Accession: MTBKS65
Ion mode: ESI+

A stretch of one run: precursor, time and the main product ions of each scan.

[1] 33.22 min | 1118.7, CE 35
666.6 : 100
682.7 : 37
779.6 : 41

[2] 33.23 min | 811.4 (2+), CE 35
665.8 : 6
666.5 : 9
680.1 : 52
681.0 : 6
722.4 : 6
723.0 : 7
736.6 : 100
737.5 : 18
787.9 : 10
788.6 : 11
793.1 : 7
794.0 : 5
802.1 : 4
1065.5 : 6
1066.5 : 4
1164.5 : 15
1165.6 : 11
1221.6 : 7

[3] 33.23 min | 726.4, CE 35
268.1 : 9
310.8 : 6
483.4 : 4
569.3 : 20
577.0 : 38
596.4 : 4
608.2 : 49
609.3 : 100
627.4 : 12
631.9 : 12
695.0 : 20
707.5 : 7
708.5 : 4

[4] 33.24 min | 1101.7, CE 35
339.2 : 5
485.3 : 14
486.3 : 10
598.3 : 4
607.4 : 7
647.3 : 23
665.2 : 100
891.3 : 4
892.3 : 6
1043.3 : 21
1083.6 : 24

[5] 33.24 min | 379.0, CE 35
310.0 : 34
310.9 : 100

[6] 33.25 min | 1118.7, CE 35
485.2 : 9
606.3 : 92
609.4 : 67
657.1 : 10
682.2 : 19
725.1 : 45
764.7 : 100
956.3 : 14
1005.9 : 28
1082.3 : 47
1091.7 : 19

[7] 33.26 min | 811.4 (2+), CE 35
665.8 : 7
666.5 : 9
679.8 : 26
680.5 : 26
722.7 : 16
736.6 : 100
737.5 : 20
788.2 : 20
789.1 : 4
794.0 : 7
801.8 : 5
1065.5 : 7
1066.6 : 5
1164.5 : 14
1165.6 : 12
1221.5 : 5
1222.5 : 6

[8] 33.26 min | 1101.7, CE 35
339.2 : 4
485.2 : 23
486.3 : 9
504.3 : 6
514.3 : 4
607.2 : 9
632.4 : 4
647.4 : 39
665.2 : 100
859.4 : 4
891.6 : 10
892.4 : 5
970.4 : 8
988.4 : 5
1043.4 : 19
1083.5 : 32

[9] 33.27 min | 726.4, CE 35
297.1 : 8
313.1 : 11
314.2 : 21
331.5 : 7
437.8 : 7
462.6 : 4
465.2 : 10
494.7 : 13
534.5 : 36
535.3 : 7
560.6 : 19
577.4 : 7
582.7 : 7
608.4 : 29
609.3 : 100
614.5 : 6
627.5 : 15
679.7 : 9
702.5 : 7
707.5 : 30
708.2 : 18

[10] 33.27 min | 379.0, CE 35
310.0 : 32
311.0 : 100

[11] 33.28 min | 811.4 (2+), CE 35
666.2 : 14
680.2 : 51
681.1 : 14
722.7 : 12
723.4 : 5
728.1 : 7
736.3 : 29
737.0 : 100
788.4 : 20
793.3 : 5
794.1 : 8
802.1 : 7
994.4 : 4
1065.5 : 5
1066.5 : 5
1164.6 : 12
1165.6 : 17
1166.6 : 4
1221.6 : 7
1222.6 : 6

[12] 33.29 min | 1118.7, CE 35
487.3 : 8
502.1 : 28
504.3 : 17
520.8 : 10
665.6 : 28
676.6 : 23
704.0 : 69
776.4 : 30
794.7 : 43
875.1 : 100
1007.5 : 21
1055.5 : 19
1082.3 : 14

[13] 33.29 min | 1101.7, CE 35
339.2 : 5
485.4 : 19
486.4 : 8
504.4 : 5
607.2 : 12
632.3 : 5
647.4 : 35
665.3 : 100
891.5 : 10
892.5 : 6
970.4 : 7
988.4 : 5
1043.4 : 17
1083.7 : 29

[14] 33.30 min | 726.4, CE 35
352.3 : 11
433.8 : 15
461.7 : 10
503.1 : 7
521.0 : 19
607.1 : 15
608.6 : 92
609.4 : 100
610.5 : 10
627.5 : 16
628.5 : 9
640.5 : 17
650.5 : 14
653.6 : 12
659.1 : 5
680.5 : 8
707.7 : 66
708.7 : 32

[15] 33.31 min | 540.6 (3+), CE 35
237.5 : 7
257.1 : 8
289.2 : 12
307.0 : 6
310.1 : 5
317.9 : 6
387.2 : 20
429.4 : 11
439.0 : 20
446.0 : 11
462.1 : 9
466.0 : 32
472.0 : 5
484.8 : 5
497.0 : 25
498.9 : 5
501.8 : 27
510.5 : 21
522.4 : 15
523.3 : 67
524.3 : 4
608.3 : 16
736.3 : 100
741.9 : 25
808.7 : 14

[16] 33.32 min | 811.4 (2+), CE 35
666.2 : 13
679.8 : 22
680.5 : 36
722.7 : 12
736.6 : 100
737.5 : 22
788.2 : 20
789.0 : 6
793.6 : 7
801.8 : 4
994.4 : 4
1065.5 : 6
1066.5 : 6
1164.5 : 13
1165.6 : 12
1166.6 : 4
1221.6 : 6
1222.6 : 7

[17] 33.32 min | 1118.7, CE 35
501.3 : 98
663.1 : 23
794.5 : 100

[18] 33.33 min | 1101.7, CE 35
339.2 : 6
485.3 : 24
486.3 : 8
504.1 : 4
607.2 : 7
647.3 : 36
665.2 : 100
891.5 : 6
892.4 : 5
970.5 : 7
1043.4 : 17
1083.6 : 31

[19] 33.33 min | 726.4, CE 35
257.6 : 6
303.3 : 7
321.9 : 8
403.2 : 11
443.3 : 6
525.1 : 10
541.5 : 22
546.3 : 22
563.3 : 5
608.4 : 27
609.4 : 100
613.5 : 12
615.7 : 7
627.3 : 12
656.9 : 14
686.3 : 10
707.3 : 9
708.5 : 57

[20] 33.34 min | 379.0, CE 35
310.0 : 30
311.0 : 100

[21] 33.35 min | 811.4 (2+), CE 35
666.1 : 12
679.8 : 27
680.5 : 36
722.7 : 14
727.7 : 5
736.6 : 100
737.5 : 22
788.2 : 21
793.6 : 7
801.7 : 5
1065.5 : 6
1066.6 : 5
1164.6 : 15
1165.6 : 11
1221.7 : 6
1222.7 : 5

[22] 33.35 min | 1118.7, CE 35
462.4 : 32
759.4 : 20
774.9 : 31
794.2 : 49
908.4 : 59
1006.8 : 100
1062.5 : 24
1090.9 : 27
1091.9 : 28

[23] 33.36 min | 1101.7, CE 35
339.3 : 5
485.3 : 21
486.3 : 8
504.2 : 4
598.4 : 4
607.3 : 10
647.3 : 32
665.2 : 100
891.4 : 10
892.4 : 5
970.4 : 6
1043.5 : 16
1083.6 : 32

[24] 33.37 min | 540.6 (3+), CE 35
201.0 : 22
278.1 : 29
288.8 : 31
304.2 : 24
331.3 : 32
366.3 : 22
379.1 : 17
387.3 : 12
389.3 : 68
401.3 : 32
405.0 : 15
409.4 : 34
414.1 : 25
420.8 : 22
427.2 : 20
432.8 : 14
439.7 : 44
453.3 : 40
460.7 : 29
472.9 : 40
481.2 : 25
494.3 : 36
503.6 : 12
505.9 : 60
510.2 : 100
522.2 : 54
524.3 : 21
736.5 : 97

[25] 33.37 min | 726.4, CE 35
206.2 : 21
276.2 : 5
349.1 : 12
393.5 : 4
399.0 : 34
453.9 : 19
471.2 : 8
478.2 : 4
486.4 : 5
487.4 : 31
563.3 : 27
595.1 : 6
608.5 : 100
609.4 : 64
614.4 : 10
624.3 : 40
626.8 : 33
627.7 : 4
636.3 : 28
640.2 : 7
707.8 : 13

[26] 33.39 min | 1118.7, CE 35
604.9 : 24
624.3 : 33
650.1 : 81
664.2 : 24
956.0 : 76
979.3 : 46
1005.3 : 100
1054.7 : 72
1100.1 : 25

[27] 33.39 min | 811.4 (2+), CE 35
666.2 : 13
667.0 : 4
679.8 : 26
680.5 : 33
722.7 : 16
736.6 : 100
737.4 : 22
788.1 : 21
788.9 : 5
793.1 : 8
793.9 : 7
801.7 : 7
1065.5 : 8
1066.5 : 5
1164.5 : 16
1165.6 : 12
1166.5 : 4
1221.6 : 6
1222.6 : 5

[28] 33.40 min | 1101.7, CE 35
339.3 : 8
485.3 : 19
486.3 : 9
607.4 : 10
647.2 : 30
665.3 : 100
891.4 : 5
892.5 : 5
1043.4 : 17
1083.6 : 36

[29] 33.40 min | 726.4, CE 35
333.1 : 11
389.6 : 7
476.4 : 10
492.3 : 28
501.3 : 13
502.3 : 5
515.3 : 14
565.0 : 23
570.1 : 9
582.4 : 9
595.9 : 43
608.5 : 100
609.3 : 33
627.4 : 18
633.5 : 14
644.7 : 7
651.2 : 24
664.8 : 54
684.8 : 20
697.2 : 26
707.0 : 11
708.6 : 20

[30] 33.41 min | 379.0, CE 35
310.0 : 31
311.0 : 100

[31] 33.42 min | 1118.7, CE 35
641.2 : 37
746.3 : 67
906.5 : 30
1100.6 : 100
1101.3 : 27

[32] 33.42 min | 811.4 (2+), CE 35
665.8 : 7
666.6 : 7
680.1 : 45
681.0 : 8
722.7 : 10
727.8 : 4
736.6 : 100
737.5 : 13
788.2 : 16
793.6 : 8
801.8 : 4
1065.5 : 7
1164.6 : 11
1165.6 : 11
1221.6 : 6
1222.6 : 5

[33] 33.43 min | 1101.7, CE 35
339.2 : 6
485.2 : 20
486.2 : 7
504.3 : 5
514.3 : 5
598.3 : 4
607.3 : 12
632.4 : 5
647.3 : 28
665.3 : 100
892.4 : 10
970.4 : 6
988.5 : 6
1043.4 : 19
1083.6 : 34

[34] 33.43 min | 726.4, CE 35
338.2 : 44
448.9 : 19
457.8 : 30
463.1 : 16
486.7 : 4
502.6 : 8
545.4 : 10
554.0 : 9
564.1 : 15
595.6 : 7
607.1 : 23
609.1 : 100
609.8 : 22
625.6 : 17
627.2 : 12
645.9 : 14
680.5 : 4
681.4 : 8
685.5 : 27
697.5 : 45
707.2 : 75
708.3 : 45
709.8 : 35

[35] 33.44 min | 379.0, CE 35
310.0 : 30
311.0 : 100

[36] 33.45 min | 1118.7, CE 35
522.4 : 35
610.4 : 12
648.3 : 71
682.3 : 100
990.4 : 46
1091.8 : 23
1098.6 : 35

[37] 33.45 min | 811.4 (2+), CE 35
666.1 : 13
680.1 : 50
681.0 : 9
722.4 : 6
723.2 : 9
727.9 : 5
736.6 : 100
737.5 : 18
788.1 : 19
793.3 : 6
801.7 : 5
994.4 : 5
1065.5 : 6
1066.4 : 5
1164.5 : 16
1165.6 : 13
1221.6 : 6
1222.6 : 5

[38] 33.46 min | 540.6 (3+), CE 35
159.1 : 27
220.8 : 18
241.3 : 26
309.0 : 8
318.6 : 92
327.3 : 12
331.3 : 20
422.1 : 11
460.7 : 11
462.9 : 10
498.9 : 15
523.0 : 100
524.4 : 10
626.6 : 10
680.5 : 16
726.9 : 31
872.4 : 15
936.5 : 21

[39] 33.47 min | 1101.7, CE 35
339.2 : 6
485.3 : 19
486.3 : 6
607.3 : 8
647.4 : 31
665.2 : 100
891.4 : 6
892.3 : 6
970.4 : 5
1043.3 : 16
1083.6 : 28

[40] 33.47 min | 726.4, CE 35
236.1 : 7
383.2 : 5
451.5 : 11
475.2 : 7
487.9 : 8
502.4 : 6
609.0 : 100
609.7 : 12
625.6 : 7
628.3 : 15
653.8 : 5
680.2 : 7
683.8 : 4
685.7 : 5
703.0 : 8
704.2 : 6
707.4 : 11
709.4 : 12

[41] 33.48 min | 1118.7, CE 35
500.5 : 28
794.5 : 40
1080.4 : 27
1100.3 : 100
1101.0 : 21

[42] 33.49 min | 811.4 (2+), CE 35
308.3 : 4
665.8 : 11
666.6 : 10
679.8 : 34
680.5 : 48
722.7 : 17
723.5 : 4
727.7 : 5
728.5 : 5
736.4 : 71
737.0 : 100
788.1 : 23
788.8 : 12
793.6 : 12
801.7 : 8
994.5 : 4
1065.5 : 13
1066.5 : 7
1164.5 : 24
1165.5 : 17
1166.5 : 8
1221.5 : 9
1222.6 : 7

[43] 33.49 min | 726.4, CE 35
310.1 : 6
313.6 : 5
346.2 : 12
349.3 : 6
418.4 : 9
457.4 : 8
563.9 : 10
571.5 : 4
608.7 : 100
609.5 : 100
613.6 : 11
614.7 : 13
620.2 : 19
636.9 : 17
667.2 : 6
670.3 : 14
680.3 : 8
685.4 : 19
690.1 : 8
707.2 : 5
710.4 : 9

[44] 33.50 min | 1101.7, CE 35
339.1 : 6
485.3 : 21
486.2 : 9
504.4 : 5
607.4 : 12
632.4 : 4
647.2 : 32
665.2 : 100
891.4 : 9
892.4 : 7
970.5 : 9
1043.5 : 18
1083.5 : 34

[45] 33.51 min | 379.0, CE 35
310.0 : 31
311.0 : 100

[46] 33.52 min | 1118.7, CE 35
514.4 : 71
681.4 : 100
786.1 : 13
834.5 : 36
956.6 : 17
1006.5 : 85

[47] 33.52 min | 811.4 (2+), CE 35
308.2 : 5
666.1 : 18
666.9 : 7
679.8 : 40
680.5 : 51
722.6 : 25
723.6 : 4
728.0 : 8
736.4 : 95
737.1 : 100
738.0 : 4
780.2 : 4
787.8 : 16
788.6 : 21
793.2 : 13
794.1 : 7
801.7 : 8
994.5 : 6
1065.4 : 10
1066.4 : 8
1164.5 : 26
1165.5 : 17
1166.6 : 6
1221.6 : 11
1222.6 : 8

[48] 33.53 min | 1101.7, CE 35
339.3 : 5
391.3 : 4
485.2 : 14
486.3 : 8
607.3 : 9
647.2 : 30
665.2 : 100
891.3 : 5
892.4 : 7
970.4 : 9
1043.4 : 18
1083.7 : 27

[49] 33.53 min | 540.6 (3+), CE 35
191.2 : 6
314.2 : 20
332.2 : 28
365.4 : 35
384.1 : 13
389.1 : 52
409.2 : 12
413.2 : 24
414.1 : 30
415.2 : 46
462.3 : 52
471.8 : 16
478.2 : 21
495.8 : 7
512.4 : 19
524.6 : 89
531.4 : 100
808.4 : 17

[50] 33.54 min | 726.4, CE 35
344.3 : 6
414.3 : 9
470.2 : 6
517.4 : 7
604.2 : 4
609.0 : 100
609.7 : 14
612.6 : 15
628.5 : 16
649.9 : 10
685.6 : 22
689.8 : 12
705.7 : 14
707.3 : 38
708.5 : 7

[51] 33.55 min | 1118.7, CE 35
358.1 : 30
501.2 : 49
579.3 : 100
666.4 : 85
785.0 : 23
794.1 : 17
797.6 : 11
834.5 : 59
938.4 : 26
956.5 : 62
1099.0 : 51
